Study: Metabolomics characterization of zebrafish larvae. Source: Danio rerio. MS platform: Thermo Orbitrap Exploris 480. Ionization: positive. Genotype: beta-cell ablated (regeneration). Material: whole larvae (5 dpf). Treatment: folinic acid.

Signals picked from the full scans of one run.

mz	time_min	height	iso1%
308.189	1.98	6.3e5	17
306.173	1.98	4.5e5	11
351.076	1.98	4.4e5	17
492.311	1.98	3.0e5	35
328.157	1.98	1.5e5	20
348.111	1.98	9.0e4	-
456.242	1.99	3.2e5	29
426.231	1.99	3.0e5	27
886.552	2.00	3.7e5	26
408.220	2.00	2.7e5	21
304.158	2.00	2.0e5	20
454.226	2.00	1.8e5	44
392.247	2.00	1.7e5	-
363.159	2.00	1.0e5	-
428.247	2.00	1.0e5	-
532.331	2.00	9.4e4	42
380.116	2.00	8.7e4	-
282.137	2.02	3.9e5	11
165.091	2.02	3.2e5	10
294.173	2.02	3.1e5	16
454.389	2.02	2.3e5	30
292.158	2.02	2.1e5	12
401.342	2.02	2.0e5	29
381.170	2.02	1.7e5	22
400.215	2.02	1.6e5	-
408.277	2.02	1.0e5	-
358.185	2.02	8.7e4	-
402.195	2.02	8.6e4	-
446.327	2.02	8.4e4	-
481.298	2.02	7.9e4	-
404.247	2.02	7.5e4	-
390.231	2.02	7.0e4	-
378.231	2.03	2.7e5	20
376.216	2.03	2.7e5	18
364.215	2.03	2.2e5	25
376.252	2.03	2.1e5	23
302.142	2.03	2.0e5	-
428.210	2.03	1.9e5	24
462.174	2.03	1.9e5	26
316.121	2.03	1.7e5	-
318.137	2.03	1.6e5	-
394.262	2.03	1.2e5	-
426.195	2.03	1.1e5	31
424.215	2.03	1.0e5	-
256.090	2.03	8.5e4	-
398.198	2.03	8.1e4	-
591.394	2.03	7.9e4	-
349.143	2.03	7.2e4	-
330.246	2.04	1.5e5	-
290.142	2.04	8.8e4	-
342.172	2.04	7.5e4	-
232.027	2.05	8.8e4	-
380.247	2.06	2.3e5	21
233.190	2.06	1.1e5	-
314.106	2.06	9.5e4	-
635.206	2.06	8.5e4	-
590.388	2.06	8.1e4	-
503.050	2.06	7.7e4	-
249.000	2.07	5.0e5	-
466.176	2.07	3.9e5	27
278.142	2.07	3.1e5	12
449.149	2.07	3.0e5	24
274.011	2.07	2.3e5	-
304.121	2.07	1.6e5	-
169.043	2.07	1.1e5	-
266.026	2.07	1.0e5	-
548.160	2.07	6.7e4	-
276.126	2.08	4.2e5	19
383.331	2.08	3.8e5	33
280.158	2.08	3.0e5	12
376.143	2.08	2.7e5	15
348.184	2.08	2.7e5	18
354.173	2.08	2.4e5	20
444.242	2.08	2.3e5	26
374.200	2.08	2.3e5	20
402.158	2.08	2.2e5	19
366.231	2.08	2.1e5	18
362.200	2.08	2.0e5	22
388.143	2.08	1.8e5	20
470.257	2.08	1.6e5	29
415.321	2.08	1.2e5	21
372.184	2.08	1.2e5	25
374.127	2.08	1.0e5	-
274.111	2.08	8.1e4	-
409.332	2.08	7.0e4	-
346.168	2.10	3.5e5	18
548.325	2.10	2.3e5	35
253.086	2.10	1.6e5	-
466.120	2.10	1.2e5	24
225.091	2.10	1.0e5	-
393.170	2.10	9.6e4	-
810.532	2.10	7.7e4	56
349.224	2.10	7.2e4	-
219.174	2.10	6.8e4	-
816.600	2.11	7.5e4	61
362.127	2.11	6.6e4	-
451.165	2.12	4.4e5	21
334.169	2.12	1.8e5	-
266.142	2.12	1.1e5	-
468.191	2.12	1.0e5	-
